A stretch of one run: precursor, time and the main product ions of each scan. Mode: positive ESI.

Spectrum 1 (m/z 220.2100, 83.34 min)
202.2436 999,
178.1587 897,
203.1734 513,
161.0852 257,
179.2178 230,
203.9679 154,
115.1020 113,
142.0733 111,
112.1095 95,
172.2020 63,
110.1421 61,
108.1243 57,
176.1867 57,
212.8962 55,
104.9430 50,
197.8293 47,
185.1590 44,
185.9966 41,
157.1455 32,
124.1396 29

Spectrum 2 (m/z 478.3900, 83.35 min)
419.8518 999,
322.9140 329,
360.8380 302,
418.8547 282,
304.9035 167,
359.8417 56,
263.9006 38,
437.8612 33,
102.1276 29,
436.8576 22

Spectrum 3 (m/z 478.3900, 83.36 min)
460.5091 999,
461.4673 694,
419.1399 341,
420.1794 269,
418.2958 229,
421.3206 138,
394.4384 121,
391.4184 113,
462.4656 107,
436.4917 102,
469.8642 88,
360.3688 83,
371.3727 80,
392.7335 76,
434.5164 76,
406.4903 76,
357.3781 72,
249.3085 71,
359.3165 71,
422.2440 70,
280.2636 56,
414.4976 55,
415.3832 54,
413.7801 54,
138.1201 53,
317.3167 50,
262.1607 48,
442.5384 47,
463.3960 44,
435.3310 43,
401.4762 41,
407.7657 39,
208.0613 39,
443.4077 38,
417.4532 38,
125.1657 37

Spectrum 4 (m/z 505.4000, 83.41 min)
487.5117 999,
445.3813 369,
488.4310 274,
447.5396 247,
446.4032 149,
463.4106 145,
420.2148 138,
497.2923 126,
461.5517 119,
431.3787 99,
462.4687 95,
448.6788 92,
417.1330 79,
363.1785 76,
281.1637 74,
421.0976 70,
405.6845 66,
284.1131 65,
460.8495 61,
393.3646 61,
477.5049 55,
343.3349 55,
403.3812 54,
391.3707 53,
469.8182 50,
432.2681 49,
253.2157 46,
489.4366 46,
351.6540 43,
389.7955 39,
424.1751 36,
365.6575 34,
331.3979 33,
282.2418 33,
406.7011 31,
374.2349 29

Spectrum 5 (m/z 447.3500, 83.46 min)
431.2306 999,
289.2320 778,
141.1438 570,
429.5138 297,
307.2810 274,
85.1085 163,
430.4132 111,
387.3327 93,
343.1564 86,
235.2674 75,
389.2626 74,
149.0530 65,
428.8486 59,
388.3331 35,
362.1642 31,
432.0151 30,
290.1088 25,
359.3696 22,
363.2347 22

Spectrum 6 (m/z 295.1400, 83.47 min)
235.1434 999,
236.1651 447,
279.1809 317,
267.2870 270,
248.8163 233,
98.9556 185,
164.1619 183,
137.1614 175,
155.1924 142,
275.9422 115,
113.1213 102,
126.9882 95

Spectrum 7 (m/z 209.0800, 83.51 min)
191.1642 999,
149.0900 621,
167.0611 435,
192.2227 102,
167.7958 54,
149.8965 34,
123.0861 33,
135.1807 23,
99.1291 21,
165.9792 21

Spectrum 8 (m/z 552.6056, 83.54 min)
534.8088 999,
535.7774 383,
496.3900 65

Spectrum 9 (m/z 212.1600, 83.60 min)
194.2111 999,
126.1132 805,
152.2007 599,
195.2467 420,
114.1254 357,
126.8760 125,
150.0575 69,
122.0288 37,
100.9074 37,
196.0750 29

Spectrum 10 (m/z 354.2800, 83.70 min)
175.1938 999,
336.7078 228,
267.1461 89,
335.8329 40,
338.2959 26,
296.3545 23,
173.9198 22,
319.3671 21

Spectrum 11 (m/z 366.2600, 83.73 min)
309.2115 999,
324.2731 679,
347.6589 660,
280.1395 486,
253.2950 472,
350.3477 403,
267.1286 383,
281.3128 355,
196.8677 310,
290.3030 307,
209.8221 275,
291.2972 268,
264.2809 234,
212.1227 229,
180.9059 209,
332.7581 207,
191.1430 193,
167.1699 191,
252.2449 188

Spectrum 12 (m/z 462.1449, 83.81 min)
445.1935 999,
445.7966 76,
404.4727 49,
377.4116 41,
402.3839 22

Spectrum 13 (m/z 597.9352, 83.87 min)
580.6519 999,
579.6366 669,
538.2660 660,
581.5910 620,
537.4298 395,
513.0668 370,
539.1656 214,
554.2388 205,
479.4521 158,
498.8880 153,
525.6515 143,
540.2062 140,
562.6258 135,
509.4041 109,
496.6011 106,
451.4995 103,
540.9858 103,
468.0280 92,
555.6427 91,
515.4194 88,
561.6049 84,
371.4050 82,
535.4207 76,
480.5355 75,
340.3615 75,
227.2494 71,
522.1348 69,
394.3481 68,
385.4543 68,
523.6259 67,
423.0753 66,
207.2521 64,
455.9366 61,
530.4781 59,
513.8336 58,
499.7029 57

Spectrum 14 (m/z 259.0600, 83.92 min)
162.1915 999,
241.2758 491,
200.1724 321,
242.2646 162,
189.2301 89,
201.1914 75,
211.0932 67,
156.9279 66,
129.0327 62,
157.9203 57,
159.1682 54,
213.1286 50,
188.2191 34,
186.2137 32,
145.0043 29,
231.7467 26,
167.1017 26,
223.2141 23,
195.2219 21

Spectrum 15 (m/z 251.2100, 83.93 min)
233.2945 999,
124.0457 559,
234.2926 516,
192.1758 127,
215.2565 124,
177.7840 99,
181.1682 61,
108.0658 46,
127.1449 45,
196.2019 32,
166.1821 31,
140.9953 31

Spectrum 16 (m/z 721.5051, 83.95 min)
184.0728 999,
185.0761 74,
469.2008 37,
595.3403 36,
554.4578 27,
630.1466 22,
528.0141 22,
432.4108 22,
597.4954 21,
583.5204 21,
146.9820 21,
352.3788 20,
172.2066 20

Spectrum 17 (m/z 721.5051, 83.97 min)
703.7913 999,
184.0853 696,
595.5889 431,
636.3235 403,
702.9642 380,
704.8625 324,
663.7810 243,
623.6841 233,
661.7507 216,
637.2897 213,
663.0670 198,
597.7896 197,
660.9244 195,
594.8298 175,
679.0879 162,
677.2765 155,
469.3529 141,
581.0733 135,
575.5931 130,
648.1030 117,
685.8362 113,
514.2266 108,
533.6472 105,
443.8372 105,
633.8699 103,
517.4023 103,
649.8160 101,
686.7856 101,
395.3441 99,
479.4339 96,
692.3577 96,
409.2856 94,
618.5017 80,
616.6089 78,
606.1365 77,
552.4940 75

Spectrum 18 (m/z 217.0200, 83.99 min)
217.0174 999,
158.9470 75,
155.0697 65,
157.9342 41,
173.0805 35,
158.0118 23,
189.0908 15,
114.0912 14,
111.0438 13,
175.9842 12,
156.1008 12,
161.0589 11,
157.0960 11,
199.1074 11,
98.9752 10,
143.0700 8,
130.9070 7,
174.9711 7,
112.0756 7,
173.0537 6,
198.1868 6,
133.1011 6,
174.1486 5

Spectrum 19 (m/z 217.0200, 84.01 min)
176.1683 999,
173.2116 917,
156.2058 820,
155.1096 794,
189.1501 543,
180.1900 202,
127.0807 150,
123.1045 137,
145.9988 127,
172.1787 110,
115.0718 110,
145.1850 108,
187.8651 89,
177.0672 84,
205.2286 72

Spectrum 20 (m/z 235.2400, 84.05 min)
138.1523 999,
193.1497 769,
179.1750 110,
191.2424 54,
139.0716 41,
121.1288 22

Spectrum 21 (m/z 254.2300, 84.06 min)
197.2304 999,
152.1844 453,
139.1267 448,
212.2062 236,
210.9975 227,
140.1018 204,
141.1728 149,
153.1805 134,
157.1533 56,
171.1586 49,
238.1219 43,
226.1891 40,
60.0908 36,
183.0810 30,
169.1806 30,
198.2165 26,
120.1456 22,
128.1020 21

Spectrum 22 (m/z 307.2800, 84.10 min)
153.1295 999,
290.3196 802,
247.2457 789,
249.3002 390,
251.1061 314,
248.2943 297,
236.2191 238,
181.1282 168,
192.2008 155,
154.1829 133,
221.2137 131,
167.1568 102,
208.2522 101,
156.1888 93,
266.2278 90,
139.9886 84,
272.2079 80,
212.0524 63,
182.1167 62,
230.1158 54

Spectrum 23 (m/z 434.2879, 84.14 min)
416.3586 999,
323.0261 607,
376.3487 486,
349.1024 470,
335.3548 316,
374.4428 271,
325.0579 202,
322.0419 200,
290.3465 154,
377.2239 153,
178.0928 149,
375.2366 136,
324.1655 132,
318.2814 112,
398.3448 95,
337.3757 95,
390.0634 91,
334.4131 87,
412.7345 86,
204.2598 85,
291.2530 82,
360.3155 80,
273.2945 75,
270.0551 74,
391.8603 74,
350.1999 71,
321.1188 67,
373.1854 66,
371.3091 62,
293.3521 61,
381.3446 60,
378.6929 59,
98.9175 57,
134.0224 56,
221.2187 54,
392.6997 54

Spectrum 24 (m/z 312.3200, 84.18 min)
227.1144 999,
252.2509 573,
295.3541 539,
270.3270 338,
269.3051 300,
254.3102 286,
228.1884 252,
134.8556 203,
238.2311 151,
123.9553 131,
256.3193 130,
136.8872 105,
267.2793 100,
182.2048 96,
224.1895 93,
283.2287 92,
172.2016 90,
251.2631 84,
237.0978 78,
280.0775 70,
229.2617 69,
168.1981 65,
247.8227 55,
214.2026 53

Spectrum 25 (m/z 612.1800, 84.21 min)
357.0666 999,
355.0691 566,
356.0695 344,
285.0090 336,
221.0838 305,
287.0057 277,
149.0444 247,
239.0943 182,
299.0607 177,
286.0092 160,
223.0804 140,
420.9921 129,
301.0581 126,
402.9805 117,
300.0618 113,
593.6688 108,
417.0320 107,
283.0472 103,
281.0510 102,
167.0547 100,
241.0907 87,
222.0853 73,
297.3335 73,
354.3998 70,
151.0417 66,
357.1492 59,
346.9725 56,
353.3979 55,
298.3372 53,
240.0967 51,
283.2632 50,
400.9823 50,
284.2657 47,
225.0425 46,
150.0436 46,
418.9964 43

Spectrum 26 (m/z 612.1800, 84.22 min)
357.2101 999,
355.2014 609,
356.2394 494,
594.6722 215,
595.5452 182,
593.7965 153,
579.2285 140,
283.2961 70,
281.2128 58,
221.2504 54,
373.3542 53,
527.3304 46,
552.6965 43,
576.6597 42,
357.9692 38,
551.4232 35,
554.4291 32,
371.2426 26,
282.1749 24,
450.7136 22,
372.3071 21,
267.1751 21,
553.5815 21,
222.2484 21,
358.6624 21,
539.6708 20

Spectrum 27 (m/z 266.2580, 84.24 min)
180.2244 999,
209.2151 788,
194.2190 643,
248.1797 274,
152.1916 184,
208.2240 132,
249.2201 112,
181.1324 83,
153.1595 71,
209.9613 62,
206.2385 58,
113.0811 55,
195.0913 52,
224.2518 42,
165.1320 38,
170.1957 32,
99.1319 25

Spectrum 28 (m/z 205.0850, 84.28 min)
149.1088 999,
164.1761 313,
187.2278 263,
177.2255 91,
149.8737 81,
123.0947 59,
189.2117 52,
171.8815 50,
135.0381 43,
156.1194 38,
138.1814 26,
153.9464 24

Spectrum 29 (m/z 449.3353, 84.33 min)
431.4857 999,
433.2832 287,
391.3853 266,
407.3604 160,
432.4610 150,
364.0402 143,
389.3927 136,
413.4479 115,
390.3690 97,
350.3610 91,
403.4731 81,
421.2930 76,
367.3665 71,
291.2266 68,
365.3970 62,
361.4084 57,
401.8322 48,
405.4913 47,
290.3464 46,
349.3190 44,
295.1081 44,
336.7032 42,
404.8555 38,
408.4745 36,
387.2883 34,
317.3361 33,
331.3425 33,
283.3532 33,
380.4314 32,
373.4197 32,
307.2134 32,
309.3409 31,
237.2866 31,
253.2702 30,
279.2946 28,
351.4174 27

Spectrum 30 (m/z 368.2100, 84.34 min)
132.1754 999,
350.3632 107,
326.3596 32,
283.3288 30,
310.3843 27,
309.2965 21

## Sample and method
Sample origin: Homo sapiens
Mass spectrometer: LTQ Orbitrap Velos
Preparation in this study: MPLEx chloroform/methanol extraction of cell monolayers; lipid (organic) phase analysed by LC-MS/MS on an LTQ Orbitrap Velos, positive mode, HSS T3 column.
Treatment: icMERS-CoV infection
Time: 24 h
Method: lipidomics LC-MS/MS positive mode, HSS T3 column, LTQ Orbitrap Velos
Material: primary human airway epithelial cells
Data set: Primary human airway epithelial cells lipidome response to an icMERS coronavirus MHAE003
